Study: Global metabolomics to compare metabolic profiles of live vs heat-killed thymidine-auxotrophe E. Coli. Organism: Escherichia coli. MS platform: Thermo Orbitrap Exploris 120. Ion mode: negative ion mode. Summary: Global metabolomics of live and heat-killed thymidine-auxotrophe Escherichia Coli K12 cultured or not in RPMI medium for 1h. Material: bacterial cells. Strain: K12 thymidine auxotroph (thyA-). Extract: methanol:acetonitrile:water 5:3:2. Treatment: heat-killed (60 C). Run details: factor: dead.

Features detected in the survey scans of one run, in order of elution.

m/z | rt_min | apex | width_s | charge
623.215 | 3.26 | 1.1e5 | 2 | -
281.129 | 3.26 | 9.1e4 | 5 | -
546.240 | 3.26 | 8.5e4 | 7 | -
351.069 | 3.26 | 7.7e4 | 2 | -
91.317 | 3.27 | 2.8e5 | 5 | -
599.544 | 3.27 | 1.7e5 | 2 | -
381.240 | 3.27 | 1.7e5 | 28 | -
726.500 | 3.27 | 1.4e5 | 10 | -
734.435 | 3.27 | 1.1e5 | 4 | -
817.492 | 3.27 | 9.6e4 | 4 | -
239.094 | 3.27 | 9.4e4 | 3 | -
339.231 | 3.27 | 7.7e4 | 2 | -
700.492 | 3.27 | 6.6e4 | 2 | -
509.337 | 3.27 | 4.8e5 | 83 | -
367.246 | 3.27 | 2.9e5 | 6 | -
127.341 | 3.27 | 1.8e5 | 5 | -
141.017 | 3.27 | 1.5e5 | 6 | -
833.504 | 3.27 | 9.9e4 | 5 | -
169.389 | 3.27 | 9.8e4 | 2 | -
677.599 | 3.27 | 8.8e4 | 2 | -
816.496 | 3.27 | 8.2e4 | 2 | -
691.574 | 3.27 | 2.3e5 | 11 | -
493.188 | 3.27 | 1.9e5 | 6 | -
529.297 | 3.27 | 1.3e5 | 9 | -
83.025 | 3.27 | 1.2e5 | 2 | -
216.854 | 3.27 | 1.2e5 | 14 | -
349.073 | 3.27 | 1.1e5 | 5 | -
75.507 | 3.27 | 1.1e5 | 17 | -
370.269 | 3.27 | 1.1e5 | 4 | -
661.359 | 3.27 | 9.6e4 | 2 | -
706.565 | 3.27 | 8.4e4 | 2 | -
523.216 | 3.27 | 8.4e4 | 2 | -
286.969 | 3.28 | 1.6e5 | 4 | -
119.947 | 3.28 | 1.5e5 | 4 | -
749.452 | 3.28 | 1.4e5 | 2 | -
366.222 | 3.28 | 1.4e5 | 15 | -
266.151 | 3.28 | 1.2e5 | 11 | -
136.026 | 3.28 | 1.1e5 | 8 | -
355.029 | 3.28 | 9.4e4 | 6 | -
425.071 | 3.28 | 7.8e4 | 3 | -
415.292 | 3.28 | 7.6e4 | 3 | -
369.241 | 3.28 | 7.2e4 | 5 | -
423.252 | 3.28 | 7.0e4 | 3 | -
572.328 | 3.28 | 6.7e5 | 63 | -
509.384 | 3.28 | 3.9e5 | 9 | -
538.396 | 3.28 | 1.6e5 | 10 | -
834.579 | 3.28 | 1.2e5 | 1 | -
397.235 | 3.28 | 1.1e5 | 10 | -
128.035 | 3.28 | 1.1e5 | 4 | -
127.897 | 3.28 | 8.5e4 | 8 | -
650.521 | 3.29 | 3.7e5 | 39 | -
694.584 | 3.29 | 2.2e5 | 9 | -
509.330 | 3.29 | 2.0e5 | 37 | -
389.326 | 3.29 | 1.7e5 | 5 | -
248.582 | 3.29 | 1.5e5 | 11 | -
525.357 | 3.29 | 1.0e5 | 8 | -
727.592 | 3.29 | 7.4e4 | 3 | -
824.647 | 3.29 | 1.5e5 | 6 | -
88.004 | 3.29 | 1.1e5 | 2 | -
162.866 | 3.29 | 9.0e4 | 4 | -
365.294 | 3.29 | 8.7e4 | 4 | -
469.294 | 3.29 | 8.0e4 | 4 | -
460.258 | 3.29 | 7.8e4 | 2 | -
149.905 | 3.30 | 1.0e5 | 2 | -
666.319 | 3.30 | 1.0e5 | 2 | -
772.467 | 3.30 | 7.3e4 | 2 | -
740.516 | 3.30 | 1.5e5 | 8 | -
145.027 | 3.30 | 1.3e5 | 2 | -
138.890 | 3.30 | 1.2e5 | 5 | -
453.271 | 3.30 | 8.9e4 | 2 | -
651.515 | 3.31 | 3.3e5 | 35 | -
819.493 | 3.31 | 2.0e5 | 3 | 1
84.615 | 3.31 | 2.0e5 | 3 | -
565.245 | 3.31 | 1.3e5 | 5 | -
751.487 | 3.31 | 1.2e5 | 4 | -
157.863 | 3.31 | 1.2e5 | 12 | -
793.401 | 3.31 | 9.9e4 | 5 | -
438.307 | 3.31 | 9.1e4 | 4 | -
351.069 | 3.31 | 9.1e4 | 1 | -
708.581 | 3.31 | 8.8e4 | 2 | -
307.195 | 3.31 | 8.6e4 | 9 | -
144.041 | 3.31 | 7.8e4 | 2 | -
787.550 | 3.31 | 3.4e5 | 3 | 1
591.333 | 3.31 | 2.8e5 | 6 | -
118.016 | 3.31 | 1.3e5 | 3 | -
169.389 | 3.31 | 1.2e5 | 2 | -
288.073 | 3.31 | 1.1e5 | 7 | -
501.248 | 3.31 | 1.0e5 | 4 | -
84.727 | 3.31 | 1.0e5 | 1 | -
166.994 | 3.31 | 9.4e4 | 4 | -
348.094 | 3.31 | 8.1e4 | 2 | -
413.231 | 3.31 | 7.9e4 | 2 | -
261.985 | 3.32 | 1.2e5 | 4 | -
295.264 | 3.32 | 1.2e5 | 2 | -
395.239 | 3.32 | 1.2e5 | 2 | -
134.897 | 3.32 | 1.5e5 | 1 | -
465.307 | 3.32 | 1.1e5 | 6 | -
447.244 | 3.32 | 1.1e5 | 7 | -
511.334 | 3.32 | 1.0e5 | 2 | -
91.317 | 3.32 | 2.6e5 | 2 | -
